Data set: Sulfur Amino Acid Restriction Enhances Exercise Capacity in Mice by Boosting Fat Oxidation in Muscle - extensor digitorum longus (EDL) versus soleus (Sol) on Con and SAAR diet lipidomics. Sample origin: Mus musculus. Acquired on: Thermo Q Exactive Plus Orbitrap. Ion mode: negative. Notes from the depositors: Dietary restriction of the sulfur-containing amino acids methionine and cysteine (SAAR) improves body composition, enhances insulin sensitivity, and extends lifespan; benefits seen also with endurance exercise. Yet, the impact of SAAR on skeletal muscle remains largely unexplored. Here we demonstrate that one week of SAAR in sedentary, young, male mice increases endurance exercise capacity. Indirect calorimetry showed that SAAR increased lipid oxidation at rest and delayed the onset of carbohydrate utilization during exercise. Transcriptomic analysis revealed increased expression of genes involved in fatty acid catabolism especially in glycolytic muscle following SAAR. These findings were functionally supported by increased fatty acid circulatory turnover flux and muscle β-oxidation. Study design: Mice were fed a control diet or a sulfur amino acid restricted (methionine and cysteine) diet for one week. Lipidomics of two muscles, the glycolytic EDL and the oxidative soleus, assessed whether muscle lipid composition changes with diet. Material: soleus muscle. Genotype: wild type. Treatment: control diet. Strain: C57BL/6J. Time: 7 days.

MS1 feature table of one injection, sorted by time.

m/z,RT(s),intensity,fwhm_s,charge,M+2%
567.297,466,2.1e5,12,-,-
492.033,466,1.9e5,8,-,-
472.027,466,1.9e5,7,-,-
221.889,466,1.8e5,10,-,-
219.892,466,1.8e5,12,-,-
494.030,466,1.7e5,6,-,-
631.401,466,1.7e5,8,-,-
467.179,466,1.7e5,17,-,-
435.275,466,1.6e5,71,-,-
498.352,466,1.5e5,18,-,-
632.403,466,1.3e5,7,-,-
337.206,468,9.0e5,11,1,-
478.016,468,8.6e5,8,-,-
627.370,468,7.7e5,7,1,-
371.280,468,6.2e5,29,-,-
379.285,468,4.7e5,17,-,-
649.351,468,4.4e5,7,-,-
291.197,468,4.0e5,64,-,-
471.333,468,3.5e5,53,1,-
371.139,468,3.5e5,10,-,-
511.364,468,3.0e5,56,-,-
350.233,468,2.7e5,10,-,-
319.219,468,2.5e5,19,-,-
555.390,468,2.4e5,49,-,-
492.201,468,2.3e5,10,-,-
409.169,468,2.2e5,8,-,-
322.239,468,2.2e5,8,-,-
398.159,468,2.0e5,7,-,-
587.265,468,1.9e5,15,-,-
382.305,468,1.7e5,12,-,-
645.382,468,1.6e5,7,-,-
391.249,468,1.5e5,65,-,-
629.384,468,1.4e5,7,-,-
611.433,469,5.9e5,7,1,-
469.354,469,5.0e5,42,-,-
378.338,469,3.7e5,10,1,-
362.237,469,3.5e5,11,-,-
541.375,469,2.5e5,64,-,-
437.327,469,2.5e5,56,-,-
477.187,469,2.0e5,10,-,-
527.395,469,1.9e5,60,-,-
542.161,469,1.8e5,8,-,-
236.165,469,1.6e5,7,-,-
537.379,469,1.6e5,51,-,-
385.296,471,1.1e6,13,1,-
411.312,471,1.1e6,18,1,-
285.244,471,8.7e5,19,1,-
438.359,471,6.7e5,10,-,-
564.352,471,6.0e5,10,1,-
313.354,471,4.8e5,7,-,-
371.317,471,4.0e5,10,-,-
768.543,471,3.0e5,7,-,-
659.396,471,2.5e5,6,-,-
443.338,471,2.3e5,46,-,-
372.218,471,2.2e5,7,-,-
510.042,471,1.9e5,12,-,-
905.683,471,1.8e5,6,-,-
485.385,471,1.7e5,26,-,-
581.406,471,1.6e5,67,-,-
249.186,471,1.6e5,14,-,-
458.304,471,1.4e5,6,-,-
506.349,472,7.5e5,8,1,-
303.197,472,5.8e5,28,1,-
427.210,472,5.2e5,10,-,-
506.048,472,4.6e5,14,1,97
499.364,472,3.0e5,61,-,-
762.536,472,1.4e5,6,-,-
357.171,472,1.4e5,13,-,-
428.310,472,1.3e5,24,-,-
245.103,472,1.3e5,50,-,-
552.331,473,1.0e6,11,1,-
399.312,473,8.3e5,14,-,-
530.349,473,7.9e5,10,1,-
381.232,473,6.1e5,11,-,-
329.161,473,3.1e5,11,-,-
421.205,473,2.4e5,13,-,-
543.317,473,2.3e5,7,-,-
361.238,473,2.2e5,28,-,-
325.202,473,2.0e5,10,-,-
310.247,473,1.4e5,10,-,-
425.258,475,4.0e5,11,1,-
267.233,475,3.0e5,11,-,-
469.283,475,2.9e5,11,-,-
349.238,476,6.7e5,17,1,-
485.348,476,5.0e5,15,1,-
430.353,476,2.9e5,14,-,-
553.281,476,2.7e5,13,-,-
513.309,476,2.0e5,10,-,-
701.390,476,1.5e5,22,-,-
253.143,476,1.4e5,7,-,-
571.421,476,1.3e5,32,-,-
555.322,478,9.3e5,21,1,22
291.160,478,8.6e5,11,1,-
329.212,478,4.5e5,14,1,-
261.150,478,3.2e5,11,-,-
383.317,478,2.9e5,20,-,-
236.988,478,2.6e5,8,-,-
531.273,478,2.5e5,8,-,-
403.262,478,2.3e5,11,-,-
457.354,478,2.1e5,24,-,-
449.290,478,2.0e5,13,-,-
443.244,478,1.3e5,17,-,-
238.985,478,1.2e5,6,-,-
313.275,479,1.2e6,10,1,-
526.377,479,2.4e5,15,-,-
581.297,479,2.3e5,8,-,-
584.272,479,2.3e5,8,-,-
393.265,479,2.1e5,71,-,-
607.423,479,1.5e5,14,-,-
558.293,479,1.5e5,7,-,-
333.156,479,1.5e5,8,-,-
470.357,479,1.4e5,31,-,-
349.215,479,1.3e5,22,-,-
505.314,479,1.3e5,18,-,-
766.413,479,1.3e5,11,-,-
455.338,480,1.1e6,13,1,-
293.212,480,8.6e5,35,1,-
379.248,480,6.8e5,28,1,-
703.407,480,5.2e5,11,1,-
580.353,480,4.8e5,18,-,-
451.343,480,4.7e5,24,1,-
483.369,480,4.4e5,57,1,-
476.338,480,3.5e5,11,1,-
495.369,480,2.5e5,53,1,-
431.293,480,2.1e5,15,-,-
569.406,480,2.0e5,67,-,-
373.045,480,2.0e5,8,-,-
622.356,480,1.7e5,7,-,-
749.412,480,1.6e5,10,-,-
634.443,480,1.5e5,10,-,-
738.535,480,1.5e5,6,-,-
475.284,480,1.3e5,18,-,-
375.254,480,1.2e5,64,-,-
540.351,482,9.8e5,10,1,-
354.338,482,7.9e5,10,1,-
343.170,482,6.6e5,11,1,-
857.684,482,4.9e5,7,1,-
977.682,482,2.5e5,8,1,-
708.350,482,2.3e5,10,-,-
417.211,482,2.3e5,25,-,-
552.309,482,2.1e5,8,-,-
540.331,482,2.1e5,8,-,-
202.109,482,1.7e5,19,-,-
567.390,482,1.6e5,68,-,-
329.249,483,7.2e5,10,1,-
281.132,483,6.5e5,8,-,-
385.260,483,4.9e5,13,1,-
532.365,483,4.7e5,10,1,-
399.216,483,3.2e5,13,-,-
716.547,483,2.6e5,7,-,-
359.223,483,1.7e5,42,-,-
437.255,483,1.5e5,10,-,-
668.548,483,1.2e5,6,-,-
341.213,485,9.1e5,10,1,-
283.129,485,2.2e5,7,-,-
255.139,485,1.8e5,8,-,-
255.100,485,1.5e5,8,-,-
631.290,485,1.4e5,7,-,-
696.579,485,1.3e5,6,-,-
381.301,486,9.2e5,17,1,-
305.249,486,6.3e5,10,1,-
327.160,486,4.4e5,8,-,-
279.197,486,3.4e5,54,-,-
359.187,486,3.1e5,10,-,-
357.149,486,1.5e5,7,-,-
762.421,486,1.2e5,10,-,-
476.278,487,4.8e5,11,1,-
504.309,487,3.6e5,17,-,-
689.427,487,3.6e5,10,1,-
660.350,487,3.2e5,15,-,-
694.394,487,3.2e5,8,1,-
508.364,487,3.2e5,10,-,-
920.698,487,3.1e5,6,-,-
447.326,487,2.5e5,8,-,-
327.291,487,2.1e5,14,-,-
363.220,487,2.0e5,24,-,-
779.562,487,1.9e5,7,-,-
654.342,487,1.7e5,6,-,-
488.323,487,1.7e5,10,-,-
500.278,489,9.5e5,10,1,-
603.368,489,7.3e5,8,1,-
497.319,489,5.7e5,8,1,-
306.216,489,3.2e5,39,-,-
983.712,489,2.3e5,6,-,-
465.358,489,2.3e5,31,-,-
606.282,489,2.2e5,7,-,-
353.216,489,2.1e5,22,-,-
992.535,489,1.8e5,33,1,-
461.342,489,1.8e5,7,-,-
525.380,490,4.3e5,36,-,-
352.229,490,1.4e5,6,-,-
710.389,490,1.4e5,8,-,-
946.714,492,3.5e5,7,1,-
377.270,492,3.5e5,13,-,-
509.385,492,2.7e5,49,1,-
597.438,492,1.7e5,54,-,-
471.369,492,1.6e5,46,-,-
479.375,492,1.6e5,31,-,-
766.403,492,1.5e5,14,-,-
508.260,493,9.7e5,8,1,-
